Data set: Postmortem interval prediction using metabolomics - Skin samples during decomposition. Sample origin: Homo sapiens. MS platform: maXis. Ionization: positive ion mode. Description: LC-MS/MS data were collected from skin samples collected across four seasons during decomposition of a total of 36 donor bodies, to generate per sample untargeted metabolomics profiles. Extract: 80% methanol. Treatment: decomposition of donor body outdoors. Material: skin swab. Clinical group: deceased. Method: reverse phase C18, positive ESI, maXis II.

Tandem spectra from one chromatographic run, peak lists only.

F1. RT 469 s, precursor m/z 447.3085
[179.065, 36], [275.201, 34], [278.224, 41], [303.229, 269], [304.197, 33], [304.229, 108], [315.095, 45], [319.222, 60], [343.152, 30], [344.166, 31], [347.337, 27], [389.166, 33], [445.194, 54], [445.238, 145], [445.294, 65], [445.326, 76], [445.366, 47], [447.304, 999]

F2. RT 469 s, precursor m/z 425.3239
[121.100, 230], [129.090, 951], [143.106, 174], [148.057, 140], [151.115, 165], [161.131, 138], [162.126, 161], [180.999, 310], [237.048, 237], [279.234, 297], [310.276, 142], [337.234, 343], [337.275, 999], [337.315, 155], [338.264, 195], [407.355, 218], [409.350, 142], [423.257, 203]

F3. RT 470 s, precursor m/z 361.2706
[96.032, 27], [107.082, 35], [123.122, 41], [163.017, 25], [163.052, 141], [163.077, 134], [187.064, 42], [215.132, 37], [247.244, 30], [267.264, 42], [276.186, 24], [309.176, 32], [332.248, 30], [342.304, 42], [344.182, 35], [359.200, 42], [359.315, 25], [361.271, 999]

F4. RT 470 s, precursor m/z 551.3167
[149.082, 80], [166.056, 70], [193.128, 84], [254.169, 95], [265.146, 113], [265.250, 100], [266.153, 74], [278.221, 87], [294.208, 84], [295.227, 74], [306.178, 103], [477.258, 80], [507.395, 73], [535.394, 107], [548.326, 75], [549.293, 262], [549.368, 788], [551.314, 999]

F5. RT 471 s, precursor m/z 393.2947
[97.059, 69], [121.100, 59], [199.109, 65], [207.140, 86], [224.074, 49], [265.174, 48], [275.195, 49], [277.177, 606], [277.223, 57], [278.138, 62], [278.187, 123], [295.230, 48], [324.338, 64], [375.255, 52], [375.292, 148], [376.297, 93], [391.269, 178], [393.294, 999]

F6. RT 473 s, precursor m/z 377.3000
[161.136, 21], [177.118, 16], [229.119, 25], [237.178, 11], [261.150, 28], [283.275, 24], [291.268, 22], [333.387, 11], [337.091, 21], [337.225, 25], [337.268, 50], [347.397, 23], [357.214, 19], [359.233, 35], [361.311, 24], [375.135, 35], [375.283, 147], [377.298, 999]

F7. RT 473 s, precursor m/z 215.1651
[95.046, 170], [95.083, 999], [112.120, 102], [141.095, 629], [142.100, 231], [159.106, 617], [186.186, 176], [197.118, 145]

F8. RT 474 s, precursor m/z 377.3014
[86.898, 7], [115.076, 10], [130.129, 16], [133.075, 13], [174.094, 10], [177.119, 17], [257.252, 9], [262.217, 11], [288.128, 13], [303.115, 11], [304.194, 6], [358.306, 12], [361.237, 20], [375.287, 160], [377.300, 999]

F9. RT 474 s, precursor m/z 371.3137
[95.089, 382], [98.105, 195], [109.104, 195], [167.139, 309], [173.117, 761], [174.116, 287], [179.143, 252], [187.128, 325], [219.212, 203], [229.179, 999], [233.221, 233], [263.248, 273], [279.226, 463], [288.220, 227], [337.306, 306], [338.310, 273], [369.264, 287], [369.310, 625]

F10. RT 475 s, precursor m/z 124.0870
[124.017, 229], [124.084, 999]

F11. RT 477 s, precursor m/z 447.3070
[167.068, 80], [177.097, 81], [179.069, 70], [233.088, 117], [259.207, 79], [262.215, 73], [273.182, 75], [277.206, 112], [291.169, 70], [293.203, 79], [303.220, 191], [326.259, 70], [336.160, 76], [389.135, 70], [389.166, 115], [445.237, 380], [445.346, 148], [447.303, 999]

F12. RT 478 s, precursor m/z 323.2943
[97.093, 154], [109.100, 85], [115.079, 53], [121.068, 64], [121.097, 75], [137.094, 64], [146.108, 70], [193.166, 66], [201.101, 53], [204.137, 64], [242.227, 80], [247.254, 135], [265.254, 124], [266.249, 59], [283.233, 88], [283.254, 86], [321.208, 68], [323.295, 999]

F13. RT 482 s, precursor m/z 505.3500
[149.091, 59], [175.151, 57], [183.097, 53], [193.088, 46], [210.183, 48], [224.131, 84], [229.143, 63], [243.205, 53], [277.216, 63], [283.140, 48], [297.150, 49], [361.270, 453], [362.260, 70], [463.315, 57], [503.292, 71], [503.327, 85], [503.379, 67], [505.349, 999]

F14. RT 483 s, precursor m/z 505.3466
[85.024, 88], [109.093, 97], [149.131, 80], [178.168, 102], [187.134, 107], [207.091, 161], [213.147, 109], [221.117, 106], [225.112, 118], [254.178, 109], [255.118, 110], [361.263, 256], [362.278, 95], [375.298, 101], [467.343, 102], [503.215, 112], [503.365, 133], [505.350, 999]

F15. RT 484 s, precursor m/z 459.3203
[108.081, 37], [119.082, 42], [157.088, 31], [163.150, 38], [176.122, 31], [182.084, 44], [226.123, 31], [246.209, 54], [263.237, 36], [269.235, 34], [277.096, 34], [303.218, 51], [358.274, 36], [440.336, 35], [457.187, 41], [457.289, 49], [457.336, 67], [459.325, 999]

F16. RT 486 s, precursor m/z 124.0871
[112.651, 38], [124.086, 999]

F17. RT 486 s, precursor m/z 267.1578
[133.095, 170], [181.111, 141], [189.058, 44], [203.134, 141], [219.191, 80], [248.248, 61], [249.148, 229], [250.185, 29], [267.156, 999]

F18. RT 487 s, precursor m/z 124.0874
[107.048, 162], [124.086, 999]

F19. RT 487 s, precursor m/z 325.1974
[95.092, 103], [109.103, 135], [157.135, 65], [170.189, 81], [182.156, 50], [193.121, 55], [205.067, 72], [214.996, 58], [256.250, 58], [260.062, 62], [262.146, 95], [265.236, 82], [283.138, 87], [283.283, 65], [285.276, 62], [289.183, 52], [307.150, 50], [325.199, 999]

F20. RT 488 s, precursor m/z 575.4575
[91.052, 236], [189.113, 236], [195.131, 224], [243.208, 253], [259.211, 283], [261.217, 312], [263.235, 699], [275.195, 239], [277.214, 999], [279.228, 550], [293.200, 364], [295.230, 663], [296.219, 227], [297.251, 203], [337.080, 222], [457.363, 236], [572.397, 215], [573.456, 505]

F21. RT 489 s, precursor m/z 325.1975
[116.066, 85], [163.125, 82], [165.163, 82], [177.164, 82], [236.174, 110], [246.220, 83], [247.243, 185], [250.154, 80], [267.268, 161], [268.268, 122], [269.150, 89], [279.221, 82], [283.248, 85], [285.288, 359], [303.231, 88], [307.225, 109], [308.225, 88], [325.202, 999]

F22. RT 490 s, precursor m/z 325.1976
[85.103, 51], [109.095, 69], [133.090, 63], [136.993, 67], [189.169, 54], [249.131, 64], [251.201, 49], [256.260, 268], [265.255, 103], [266.259, 56], [267.269, 219], [285.197, 64], [285.270, 389], [286.282, 122], [303.278, 82], [308.274, 52], [323.277, 172], [325.197, 999]

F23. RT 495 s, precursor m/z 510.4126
[135.120, 133], [152.107, 210], [170.116, 999], [189.114, 118], [196.130, 135], [224.207, 114], [228.159, 861], [229.163, 394], [294.240, 120], [295.247, 128], [323.297, 714], [324.303, 122], [337.265, 115], [507.370, 183], [508.308, 165], [508.372, 168], [508.406, 173], [510.414, 520]

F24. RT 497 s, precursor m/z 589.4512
[125.102, 171], [179.143, 217], [189.110, 167], [234.194, 196], [261.178, 129], [277.160, 138], [277.216, 999], [278.228, 217], [289.185, 228], [293.202, 177], [295.228, 577], [306.202, 427], [307.194, 360], [308.195, 129], [386.332, 127], [490.338, 132], [587.407, 349], [589.459, 617]

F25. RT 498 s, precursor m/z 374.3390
[86.095, 230], [121.098, 999], [142.074, 166], [149.029, 679], [161.106, 627], [187.912, 269], [199.167, 525], [264.197, 525], [281.235, 320], [299.132, 320], [299.259, 666], [300.271, 512], [355.071, 512], [356.274, 448], [372.189, 820], [372.243, 794]

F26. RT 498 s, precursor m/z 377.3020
[150.066, 50], [197.120, 54], [298.146, 39], [374.951, 59], [375.204, 100], [375.282, 442], [375.344, 134], [377.304, 999]

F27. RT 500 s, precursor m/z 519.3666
[155.105, 61], [166.085, 61], [167.097, 82], [177.166, 71], [192.150, 61], [224.123, 61], [241.154, 61], [241.198, 71], [277.216, 76], [291.181, 63], [297.270, 66], [362.284, 101], [504.368, 65], [516.392, 65], [517.283, 81], [517.323, 141], [517.386, 155], [519.365, 999]

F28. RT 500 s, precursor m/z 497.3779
[184.130, 202], [189.103, 141], [211.139, 129], [215.123, 879], [217.080, 155], [224.202, 414], [242.179, 160], [242.206, 188], [260.210, 298], [261.225, 145], [277.188, 122], [297.269, 130], [297.288, 122], [323.297, 999], [403.319, 130], [478.427, 151], [479.366, 574], [480.407, 172]

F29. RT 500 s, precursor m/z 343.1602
[137.059, 103], [155.098, 198], [162.834, 122], [163.020, 122], [163.041, 159], [163.073, 999], [164.072, 172], [175.149, 124], [184.136, 193], [209.094, 100], [221.134, 169], [253.118, 182], [280.274, 124], [283.293, 140], [293.069, 116], [313.216, 132], [341.115, 103], [343.161, 122]

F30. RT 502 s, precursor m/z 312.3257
[91.054, 81], [99.085, 84], [105.071, 127], [116.104, 87], [125.100, 81], [139.118, 99], [141.079, 107], [151.113, 102], [173.115, 115], [176.102, 89], [189.117, 99], [192.143, 104], [200.168, 102], [248.198, 92], [276.198, 122], [293.220, 201], [294.217, 171], [312.327, 999]

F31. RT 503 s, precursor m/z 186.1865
[138.105, 999]

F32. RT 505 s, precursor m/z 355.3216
[95.090, 410], [110.102, 278], [111.119, 346], [113.061, 322], [133.068, 297], [139.143, 268], [165.090, 375], [169.127, 331], [179.186, 317], [183.139, 273], [187.131, 278], [246.240, 283], [263.213, 366], [263.244, 999], [281.217, 297], [299.192, 434], [299.231, 448], [353.361, 599]

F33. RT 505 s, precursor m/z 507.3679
[123.123, 76], [137.095, 79], [163.114, 76], [169.074, 82], [197.080, 70], [209.123, 76], [214.073, 73], [227.111, 106], [227.126, 120], [253.124, 84], [276.190, 96], [323.294, 92], [339.232, 75], [464.253, 79], [504.406, 160], [505.356, 128], [505.379, 100], [507.367, 999]

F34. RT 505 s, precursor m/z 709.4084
[255.169, 33], [279.219, 33], [295.229, 53], [309.224, 27], [365.088, 28], [365.138, 104], [365.301, 75], [367.154, 27], [449.213, 37], [579.259, 45], [651.266, 27], [651.326, 36], [653.355, 34], [706.523, 27], [707.291, 106], [707.393, 668], [707.500, 31], [709.411, 999]

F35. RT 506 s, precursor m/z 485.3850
[118.088, 147], [135.083, 129], [163.113, 125], [182.146, 123], [183.125, 200], [200.171, 176], [229.076, 129], [229.147, 632], [239.237, 145], [245.181, 147], [297.280, 999], [297.357, 133], [298.211, 113], [298.283, 270], [327.239, 125], [467.392, 202], [468.338, 129], [483.325, 157]

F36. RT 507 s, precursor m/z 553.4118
[100.110, 120], [171.101, 135], [185.109, 122], [255.195, 141], [271.157, 693], [272.157, 450], [277.221, 139], [323.221, 211], [323.298, 999], [324.298, 341], [335.266, 132], [339.293, 146], [379.349, 148], [446.352, 133], [550.349, 230], [550.450, 217], [550.590, 146], [551.395, 204]

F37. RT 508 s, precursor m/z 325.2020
[109.110, 105], [117.085, 96], [139.092, 70], [155.008, 79], [175.085, 96], [186.144, 62], [201.161, 56], [211.151, 48], [247.236, 60], [251.112, 62], [265.213, 63], [267.200, 67], [280.267, 53], [306.217, 75], [308.213, 51], [323.186, 51], [323.284, 210], [325.204, 999]

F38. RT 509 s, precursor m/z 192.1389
[105.076, 138], [118.002, 48], [122.094, 220], [192.141, 999]

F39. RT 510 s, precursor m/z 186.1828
[116.113, 86], [186.186, 999]

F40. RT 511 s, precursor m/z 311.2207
[76.037, 253], [83.046, 219], [97.109, 322], [99.074, 248], [107.075, 336], [109.103, 341], [140.109, 268], [151.117, 258], [171.105, 258], [175.155, 287], [196.072, 224], [240.191, 205], [242.240, 273], [271.246, 263], [276.193, 214], [293.207, 999], [294.226, 326], [309.206, 521]

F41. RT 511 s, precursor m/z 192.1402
[105.073, 999], [116.058, 310], [122.098, 862], [157.030, 327]

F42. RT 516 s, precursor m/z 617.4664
[171.124, 49], [227.113, 49], [235.131, 93], [266.257, 49], [277.223, 90], [279.233, 50], [294.202, 55], [295.225, 55], [317.190, 71], [321.234, 129], [322.292, 84], [333.212, 58], [335.185, 99], [335.221, 140], [337.279, 50], [614.415, 93], [615.472, 537], [617.475, 999]

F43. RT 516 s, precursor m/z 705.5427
[166.125, 264], [177.133, 264], [238.194, 594], [238.216, 306], [263.136, 413], [263.159, 592], [266.213, 413], [267.192, 250], [267.226, 372], [338.218, 464], [351.209, 252], [365.132, 455], [376.299, 319], [377.311, 342], [408.304, 506], [410.326, 346], [703.482, 340], [705.537, 999]

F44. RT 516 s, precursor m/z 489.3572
[135.105, 177], [138.093, 185], [143.096, 140], [156.112, 248], [180.068, 160], [185.107, 200], [191.090, 143], [233.144, 140], [258.195, 146], [301.258, 171], [315.231, 157], [357.280, 143], [373.272, 217], [374.256, 168], [375.290, 240], [469.334, 177], [487.366, 588], [489.351, 999]

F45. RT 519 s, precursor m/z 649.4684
[215.164, 108], [249.106, 501], [283.120, 95], [335.252, 101], [337.113, 408], [338.112, 173], [376.271, 116], [393.288, 128], [505.301, 94], [505.352, 445], [506.328, 112], [506.353, 175], [531.366, 317], [532.365, 155], [647.364, 100], [647.419, 151], [647.478, 217], [649.462, 999]

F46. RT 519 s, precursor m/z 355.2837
[125.080, 150], [163.153, 118], [179.179, 207], [184.143, 109], [239.185, 95], [263.228, 104], [279.182, 158], [279.209, 92], [279.231, 72], [284.278, 95], [300.312, 52], [310.191, 95], [336.292, 98], [353.270, 158], [353.350, 245], [355.281, 999]

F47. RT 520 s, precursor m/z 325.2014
[95.087, 39], [97.063, 44], [107.092, 59], [109.102, 42], [116.096, 52], [256.100, 47], [259.221, 50], [265.230, 38], [282.152, 34], [285.267, 43], [291.194, 79], [307.193, 58], [307.265, 51], [309.212, 27], [323.138, 33], [323.166, 40], [323.304, 46], [325.200, 999]

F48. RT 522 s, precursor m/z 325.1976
[123.128, 27], [135.116, 93], [142.124, 58], [159.106, 131], [161.133, 128], [179.106, 137], [219.158, 29], [227.181, 122], [256.239, 73], [279.221, 40], [281.214, 69], [291.119, 150], [306.185, 58], [307.244, 75], [309.188, 89], [323.290, 164], [325.196, 999]

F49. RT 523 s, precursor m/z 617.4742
[195.097, 142], [211.169, 144], [278.173, 131], [319.218, 121], [323.296, 249], [324.300, 129], [333.206, 136], [334.239, 292], [335.222, 245], [335.258, 254], [336.230, 156], [505.443, 126], [598.451, 138], [614.360, 121], [614.485, 144], [615.395, 167], [615.462, 999], [615.550, 123]

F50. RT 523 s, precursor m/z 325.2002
[107.071, 661], [125.103, 405], [149.068, 594], [152.112, 999], [152.153, 850], [154.127, 729], [165.104, 945], [218.153, 500], [229.230, 837], [267.126, 635], [269.141, 553], [282.177, 446], [306.251, 459], [307.221, 675], [307.264, 567], [323.157, 527], [323.237, 527], [323.292, 607]

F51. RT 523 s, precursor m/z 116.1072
[115.091, 164], [116.106, 999]

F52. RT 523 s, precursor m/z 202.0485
[172.970, 47], [191.088, 47], [202.048, 999]

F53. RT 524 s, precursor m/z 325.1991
[95.081, 105], [99.068, 91], [144.007, 114], [167.089, 103], [180.901, 68], [183.103, 85], [210.173, 49], [217.154, 89], [223.179, 46], [224.251, 71], [238.085, 55], [257.240, 59], [266.269, 51], [296.331, 105], [309.285, 52], [323.292, 222], [325.198, 999]

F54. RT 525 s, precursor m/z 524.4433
[120.055, 118], [154.116, 122], [165.113, 140], [172.130, 126], [213.141, 178], [224.201, 557], [225.202, 126], [242.213, 999], [243.174, 126], [243.213, 273], [260.128, 204], [260.224, 471], [261.224, 283], [269.216, 138], [278.227, 190], [415.190, 136], [506.452, 456], [507.405, 175]

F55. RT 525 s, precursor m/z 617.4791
[265.243, 72], [307.283, 77], [315.198, 103], [316.207, 70], [320.162, 73], [323.294, 203], [330.223, 65], [333.188, 82], [333.216, 81], [334.199, 76], [334.242, 68], [335.225, 194], [335.261, 179], [336.241, 60], [615.322, 60], [615.390, 169], [615.463, 419], [617.482, 999]

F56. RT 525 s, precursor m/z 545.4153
[149.133, 64], [171.098, 68], [193.116, 82], [209.079, 67], [250.180, 83], [263.154, 114], [264.170, 61], [265.185, 65], [275.221, 64], [287.184, 62], [291.199, 98], [307.211, 62], [319.266, 69], [337.081, 84], [337.252, 61], [418.305, 63], [529.405, 76], [545.412, 999]

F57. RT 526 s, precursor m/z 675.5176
[100.070, 70], [157.130, 68], [238.221, 69], [252.199, 60], [271.264, 61], [283.244, 89], [321.240, 61], [323.303, 111], [337.105, 204], [365.121, 99], [365.132, 94], [393.314, 68], [419.268, 60], [657.436, 65], [672.482, 93], [673.460, 208], [673.506, 560], [675.510, 999]

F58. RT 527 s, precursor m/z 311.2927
[83.088, 337], [86.069, 434], [125.099, 896], [135.117, 354], [136.116, 348], [138.161, 383], [163.158, 525], [167.102, 320], [172.134, 417], [189.079, 417], [195.104, 394], [236.085, 331], [237.226, 971], [247.251, 714], [248.221, 331], [265.252, 999], [292.177, 502], [293.208, 411]

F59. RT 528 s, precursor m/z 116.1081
[116.090, 216], [116.109, 999]

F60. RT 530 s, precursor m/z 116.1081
[115.079, 141], [115.100, 189], [116.106, 999]
